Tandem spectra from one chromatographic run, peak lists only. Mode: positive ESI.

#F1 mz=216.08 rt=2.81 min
153.0102 [18%],
171.0208 [16%],
198.0681 [100%],
216.0789 [5%]

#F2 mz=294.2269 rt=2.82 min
84.0809 [5%],
102.0914 [43%],
160.1333 [4%],
178.1440 [2%],
276.2170 [5%],
294.2281 [100%]

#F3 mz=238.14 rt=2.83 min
84.0809 [20%],
102.0914 [19%],
107.0489 [1%],
133.0646 [3%],
149.0596 [2%],
174.0912 [1%],
175.0753 [9%],
177.1147 [2%],
178.1228 [2%],
192.1018 [2%],
193.0496 [12%],
206.0811 [1%],
220.0611 [1%],
220.0972 [4%],
220.1327 [5%],
238.1437 [100%]

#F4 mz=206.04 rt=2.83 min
107.0492 [61%],
113.1073 [31%],
178.0500 [100%],
188.1068 [6%],
199.1918 [25%]

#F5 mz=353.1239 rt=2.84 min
139.0740 [3%],
157.0839 [4%],
159.0810 [2%],
160.9886 [2%],
173.0964 [2%],
178.9988 [2%],
182.0813 [1%],
185.0965 [1%],
187.1105 [1%],
197.1148 [7%],
201.0915 [2%],
215.1071 [2%],
215.1257 [7%],
227.1067 [1%],
229.0859 [2%],
229.1659 [2%],
237.0408 [3%],
243.1023 [3%],
246.1127 [2%],
247.1763 [3%],
255.1568 [26%],
261.1158 [2%],
271.0959 [1%],
275.0995 [1%],
289.1131 [4%],
290.1035 [1%],
293.1107 [3%],
307.0858 [1%],
307.1254 [5%],
308.1125 [1%],
317.1063 [5%],
317.1411 [1%],
335.1219 [13%],
335.1596 [3%],
336.1049 [4%],
353.1259 [100%]

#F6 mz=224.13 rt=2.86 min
84.0798 [8%],
102.0914 [6%],
149.0599 [36%],
165.0548 [8%],
167.0704 [5%],
179.0343 [46%],
179.0703 [100%],
192.1020 [42%],
206.1174 [5%],
224.1292 [27%]

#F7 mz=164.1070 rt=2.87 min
91.0542 [21%],
119.0492 [100%],
137.0597 [26%],
164.1071 [47%]

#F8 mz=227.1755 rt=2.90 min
83.0857 [4%],
100.1121 [100%],
209.1650 [31%],
227.1756 [40%]

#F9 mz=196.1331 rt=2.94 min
84.0809 [17%],
91.0542 [4%],
102.0913 [20%],
105.0699 [4%],
119.0492 [36%],
133.0648 [14%],
137.0598 [8%],
164.1071 [100%],
196.1332 [77%]

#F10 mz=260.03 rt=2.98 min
168.9648 [5%],
177.1149 [10%],
196.9597 [20%],
214.9703 [15%],
242.0176 [100%],
260.0295 [7%]

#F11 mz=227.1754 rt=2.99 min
83.0856 [5%],
100.1120 [100%],
209.1648 [31%],
227.1754 [39%]

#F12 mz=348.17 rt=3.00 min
117.0911 [28%],
120.9954 [14%],
139.0061 [100%],
157.0166 [13%],
197.0479 [28%],
215.0586 [8%],
237.0913 [6%],
255.0890 [4%],
330.1713 [13%],
331.1420 [15%]

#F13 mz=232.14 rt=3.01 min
107.0494 [8%],
125.0949 [7%],
126.1027 [100%],
186.9576 [35%],
232.1438 [96%]

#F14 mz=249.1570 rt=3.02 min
188.0943 [1%],
203.1185 [2%],
216.0896 [3%],
231.1130 [31%],
249.1573 [100%]

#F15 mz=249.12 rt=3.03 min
188.0942 [4%],
203.1184 [6%],
216.0895 [8%],
231.1129 [100%],
249.1240 [41%]

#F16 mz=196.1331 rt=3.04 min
84.0809 [22%],
102.0913 [28%],
105.0699 [5%],
107.0491 [4%],
119.0491 [3%],
133.0648 [19%],
164.1071 [8%],
178.1227 [4%],
196.1332 [100%]

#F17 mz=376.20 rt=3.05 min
97.0648 [8%],
107.0491 [8%],
117.0910 [41%],
120.9952 [12%],
139.0061 [100%],
157.0168 [25%],
197.0479 [57%],
215.0582 [11%],
255.0892 [13%],
277.1064 [4%],
313.1256 [7%],
323.1118 [7%],
331.1415 [37%],
341.0867 [6%],
341.1224 [9%],
358.1324 [5%]

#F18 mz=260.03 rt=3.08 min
168.9647 [5%],
196.9597 [20%],
214.9703 [14%],
242.0175 [100%],
260.0289 [8%]

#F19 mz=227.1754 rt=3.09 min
83.0856 [4%],
100.1120 [100%],
209.1649 [33%],
227.1755 [44%]

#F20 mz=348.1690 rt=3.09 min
117.0910 [38%],
120.9954 [21%],
139.0060 [100%],
157.0166 [19%],
175.1329 [5%],
197.0478 [34%],
215.0584 [9%],
255.0894 [8%],
267.1020 [4%],
331.1417 [19%]

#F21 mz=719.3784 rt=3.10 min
239.1069 [10%],
251.1064 [9%],
312.1589 [100%],
314.1747 [8%],
326.1750 [16%],
344.1859 [37%],
357.2177 [44%],
371.2325 [7%],
389.2437 [58%]

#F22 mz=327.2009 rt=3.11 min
81.0701 [6%],
83.0493 [100%],
85.0649 [7%],
87.0442 [19%],
99.0441 [9%],
101.0598 [16%],
127.0754 [11%],
129.0910 [8%],
141.0911 [16%],
143.0703 [4%],
145.0860 [5%],
157.0862 [9%],
159.1017 [11%],
251.1489 [4%],
327.2000 [12%]

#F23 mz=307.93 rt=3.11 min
262.8701 [100%],
307.9276 [11%]

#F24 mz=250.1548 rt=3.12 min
99.0917 [23%],
107.0492 [38%],
116.1181 [15%],
125.0950 [10%],
126.0789 [5%],
126.1027 [22%],
127.0866 [100%],
144.1132 [76%],
204.1019 [7%],
222.1604 [4%],
232.0954 [16%],
232.1162 [6%],
232.1452 [92%],
233.1284 [56%],
250.1586 [22%]

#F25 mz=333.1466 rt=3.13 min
117.0910 [30%],
120.9954 [8%],
122.9913 [24%],
139.0060 [30%],
140.0096 [9%],
141.0015 [100%],
141.0106 [14%],
157.0166 [4%],
159.0116 [15%],
199.0423 [17%],
315.1322 [8%],
333.1441 [28%]

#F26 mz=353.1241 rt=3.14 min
139.0731 [2%],
157.0836 [3%],
160.9880 [2%],
178.9985 [3%],
197.1149 [11%],
215.1257 [10%],
237.0403 [3%],
255.1566 [29%],
353.1245 [100%]

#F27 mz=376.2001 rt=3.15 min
117.0910 [37%],
120.9954 [13%],
139.0060 [100%],
157.0167 [20%],
179.0375 [4%],
197.0478 [50%],
215.0584 [10%],
255.0894 [12%],
331.1418 [39%]

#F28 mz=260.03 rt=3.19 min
100.1120 [6%],
101.1153 [4%],
196.9597 [19%],
214.9703 [15%],
242.0175 [100%],
260.0283 [8%]

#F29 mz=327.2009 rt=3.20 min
75.0443 [7%],
81.0700 [8%],
83.0493 [100%],
85.0649 [7%],
87.0441 [38%],
99.0440 [18%],
101.0597 [26%],
119.0703 [5%],
127.0753 [22%],
129.0909 [12%],
141.0910 [14%],
145.0860 [7%],
157.0860 [6%],
159.1017 [16%],
177.1121 [7%],
235.1542 [4%],
309.1909 [5%],
327.2018 [18%]

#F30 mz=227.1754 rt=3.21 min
83.0857 [4%],
100.1121 [100%],
209.1650 [33%],
227.1756 [47%]

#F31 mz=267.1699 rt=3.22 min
75.0443 [7%],
105.0700 [9%],
117.0909 [4%],
133.0647 [24%],
151.0754 [49%],
162.0912 [6%],
163.0754 [23%],
189.1040 [4%],
194.1177 [100%],
206.1170 [5%],
208.1333 [48%],
222.1126 [82%],
235.1441 [32%],
249.1249 [8%],
249.1601 [9%],
250.1066 [5%],
267.1713 [37%]

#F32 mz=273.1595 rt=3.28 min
107.0491 [38%],
150.0914 [16%],
167.1179 [100%],
256.1331 [5%],
273.1610 [32%]

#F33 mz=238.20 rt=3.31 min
117.0910 [100%],
135.1016 [16%],
193.1436 [65%],
220.0969 [7%],
238.2018 [8%]

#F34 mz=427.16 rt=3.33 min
81.0699 [2%],
83.0493 [9%],
107.0488 [3%],
127.0753 [4%],
141.0913 [2%],
173.0786 [2%],
197.1152 [2%],
201.0906 [2%],
213.1091 [6%],
215.1067 [2%],
231.1215 [4%],
255.1015 [2%],
257.0808 [2%],
271.1516 [20%],
273.1107 [2%],
287.1455 [3%],
289.1619 [24%],
317.1030 [2%],
329.1932 [42%],
331.0821 [2%],
345.0970 [2%],
345.1359 [2%],
363.1082 [3%],
373.1292 [2%],
381.1192 [2%],
391.1017 [2%],
391.1429 [2%],
392.1359 [2%],
409.1156 [2%],
409.1616 [2%],
427.1611 [100%]

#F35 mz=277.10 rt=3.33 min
95.0491 [14%],
112.9909 [12%],
115.0066 [9%],
131.0016 [12%],
133.0172 [31%],
136.0757 [12%],
149.0124 [6%],
151.0278 [13%],
171.0328 [7%],
173.0485 [4%],
189.0433 [39%],
191.0591 [98%],
202.1226 [38%],
207.0537 [8%],
209.0696 [19%],
229.0747 [5%],
231.0905 [24%],
231.1126 [4%],
247.0861 [11%],
247.1439 [38%],
249.1008 [100%],
259.1100 [7%],
259.1442 [22%]

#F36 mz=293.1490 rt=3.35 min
87.0916 [5%],
107.0491 [14%],
139.0866 [6%],
168.1369 [25%],
169.1210 [20%],
170.0812 [100%],
187.1077 [78%],
275.1017 [4%],
275.1378 [7%],
275.1862 [31%],
276.1700 [10%],
293.1492 [52%]

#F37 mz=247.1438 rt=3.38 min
95.0491 [10%],
107.0491 [2%],
107.0730 [2%],
131.0728 [1%],
134.0964 [5%],
136.0758 [30%],
160.1123 [2%],
174.1279 [7%],
184.1122 [6%],
201.1402 [1%],
202.1227 [24%],
212.1071 [5%],
229.1339 [6%],
230.1172 [1%],
247.1441 [100%]

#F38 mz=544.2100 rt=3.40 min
117.0910 [8%],
120.9955 [20%],
139.0060 [100%],
157.0167 [9%],
179.0374 [6%],
197.0477 [45%],
255.0898 [14%],
313.1295 [6%],
447.3459 [9%]

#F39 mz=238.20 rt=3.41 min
84.0809 [10%],
102.0914 [7%],
115.0753 [5%],
117.0910 [100%],
175.1329 [19%],
193.1435 [57%],
238.2018 [7%]

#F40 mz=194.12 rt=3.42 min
91.0542 [5%],
107.0491 [5%],
117.0910 [15%],
118.0943 [29%],
135.0440 [4%],
149.0598 [100%],
194.1176 [16%]

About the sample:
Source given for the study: environmental samples
Instrument: Q Exactive
Preparation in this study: Dissolved organic matter extracted by solid phase extraction (PPL); untargeted LC-MS/MS on a Q Exactive.
Run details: material: coral reef dissolved organic matter (PPL extract); setting: coral reef incubation experiment; extract: solid phase extraction PPL
Data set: Coral reef DOM - REACTOME Hawaii 2017
